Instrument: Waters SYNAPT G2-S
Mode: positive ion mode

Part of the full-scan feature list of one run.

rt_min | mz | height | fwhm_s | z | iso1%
11.93 | 832.687 | 3.3e2 | 59 | - | -
11.93 | 336.129 | 2.4e2 | 61 | - | -
12.01 | 375.213 | 1.1e3 | 241 | - | -
12.01 | 669.463 | 5.7e2 | 21 | 2 | 66
12.01 | 566.892 | 4.8e2 | 44 | - | -
12.01 | 164.107 | 4.6e2 | 80 | - | -
12.01 | 454.827 | 2.8e2 | 28 | - | -
12.01 | 113.071 | 2.6e2 | 56 | - | -
12.01 | 161.019 | 2.5e2 | 48 | - | -
12.01 | 718.824 | 2.5e2 | 20 | - | -
12.01 | 126.066 | 2.3e2 | 44 | - | -
12.01 | 121.077 | 2.2e2 | 59 | - | -
12.06 | 425.133 | 4.0e2 | 28 | - | -
12.06 | 485.306 | 4.0e2 | 21 | - | -
12.06 | 178.134 | 3.9e2 | 168 | - | -
12.06 | 166.134 | 3.0e2 | 72 | - | -
12.06 | 787.573 | 2.6e2 | 28 | - | -
12.06 | 750.786 | 2.4e2 | 33 | - | -
12.14 | 373.119 | 7.7e2 | 35 | - | -
12.14 | 187.094 | 7.3e2 | 64 | - | -
12.14 | 761.567 | 4.9e2 | 28 | - | -
12.14 | 175.123 | 2.8e2 | 108 | - | -
12.14 | 369.296 | 2.3e2 | 24 | - | -
12.14 | 271.114 | 2.0e2 | 31 | - | -
12.14 | 391.156 | 2.0e2 | 28 | - | -
12.14 | 292.073 | 1.8e2 | 43 | - | -
12.14 | 106.066 | 1.8e2 | 71 | - | -
12.20 | 357.146 | 1.4e3 | 40 | 1 | 18
12.20 | 230.142 | 9.0e2 | 67 | - | -
12.20 | 179.118 | 4.0e2 | 92 | - | -
12.20 | 734.814 | 3.7e2 | 51 | - | -
12.20 | 333.151 | 3.4e2 | 117 | - | -
12.20 | 203.128 | 3.2e2 | 72 | - | -
12.28 | 301.162 | 1.0e3 | 236 | - | -
12.28 | 144.081 | 6.1e2 | 168 | - | -
12.28 | 338.342 | 3.3e2 | 67 | - | -
12.28 | 124.076 | 2.5e2 | 108 | - | -
12.28 | 377.178 | 2.5e2 | 43 | - | -
12.28 | 463.873 | 2.4e2 | 36 | - | -
12.34 | 177.114 | 6.4e2 | 68 | - | -
12.34 | 149.082 | 5.2e2 | 101 | - | -
12.34 | 377.120 | 4.8e2 | 95 | - | -
12.34 | 229.105 | 4.1e2 | 61 | - | -
12.34 | 164.143 | 4.0e2 | 91 | - | -
12.34 | 389.094 | 2.7e2 | 24 | - | -
12.34 | 686.195 | 2.6e2 | 31 | - | -
12.34 | 181.134 | 2.3e2 | 56 | - | -
12.34 | 171.063 | 2.3e2 | 44 | - | -
12.34 | 299.144 | 1.9e2 | 33 | - | -
12.34 | 444.244 | 1.9e2 | 15 | - | -
12.39 | 137.108 | 1.0e3 | 140 | - | -
12.39 | 174.082 | 7.3e2 | 216 | - | -
12.39 | 151.124 | 4.7e2 | 92 | - | -
12.39 | 355.151 | 4.5e2 | 28 | - | -
12.39 | 333.333 | 2.9e2 | 84 | - | -
12.39 | 342.864 | 2.2e2 | 28 | - | -
12.47 | 707.128 | 1.0e3 | 28 | - | -
12.47 | 304.299 | 5.3e2 | 64 | - | -
12.47 | 229.068 | 4.8e2 | 59 | - | -
12.47 | 698.483 | 4.5e2 | 24 | - | -
12.47 | 232.170 | 3.5e2 | 48 | - | -
12.47 | 385.290 | 3.1e2 | 41 | - | -
12.47 | 327.381 | 2.2e2 | 31 | - | -
12.47 | 241.176 | 2.1e2 | 67 | - | -
12.53 | 706.132 | 9.0e2 | 16 | - | -
12.53 | 350.264 | 3.0e2 | 44 | - | -
12.53 | 181.095 | 2.0e2 | 20 | - | -
12.53 | 171.120 | 1.4e2 | 28 | - | -
12.61 | 125.108 | 1.4e3 | 228 | - | -
12.61 | 258.278 | 5.5e2 | 40 | - | -
12.61 | 164.119 | 5.0e2 | 112 | - | -
12.61 | 180.103 | 3.3e2 | 112 | - | -
12.61 | 256.263 | 3.1e2 | 28 | - | -
12.61 | 207.123 | 2.8e2 | 67 | - | -
12.61 | 192.175 | 2.8e2 | 28 | - | -
12.61 | 163.123 | 2.7e2 | 44 | - | -
12.61 | 249.047 | 2.5e2 | 20 | - | -
12.61 | 479.850 | 2.3e2 | 44 | - | -
12.61 | 262.180 | 2.0e2 | 36 | - | -
12.67 | 216.131 | 4.0e2 | 64 | - | -
12.67 | 190.134 | 4.0e2 | 64 | - | -
12.67 | 114.092 | 3.9e2 | 33 | - | -
12.67 | 151.087 | 3.8e2 | 100 | - | -
12.67 | 449.197 | 3.7e2 | 48 | - | -
12.67 | 156.080 | 3.5e2 | 123 | - | -
12.67 | 192.137 | 3.4e2 | 48 | - | -
12.67 | 172.112 | 2.9e2 | 48 | - | -
12.67 | 155.118 | 2.7e2 | 36 | - | -
12.67 | 183.094 | 2.3e2 | 23 | - | -
12.67 | 356.191 | 2.1e2 | 24 | - | -
12.67 | 327.249 | 1.8e2 | 48 | - | -
12.74 | 255.120 | 5.2e2 | 160 | - | -
12.74 | 347.131 | 3.2e2 | 41 | - | -
12.74 | 705.504 | 3.1e2 | 51 | - | -
12.74 | 188.119 | 2.7e2 | 43 | - | -
12.74 | 269.136 | 2.6e2 | 35 | - | -
12.74 | 329.156 | 2.5e2 | 56 | - | -
12.74 | 165.049 | 2.0e2 | 33 | - | -
12.80 | 136.112 | 9.6e2 | 168 | - | -
12.80 | 258.281 | 5.1e2 | 56 | - | -
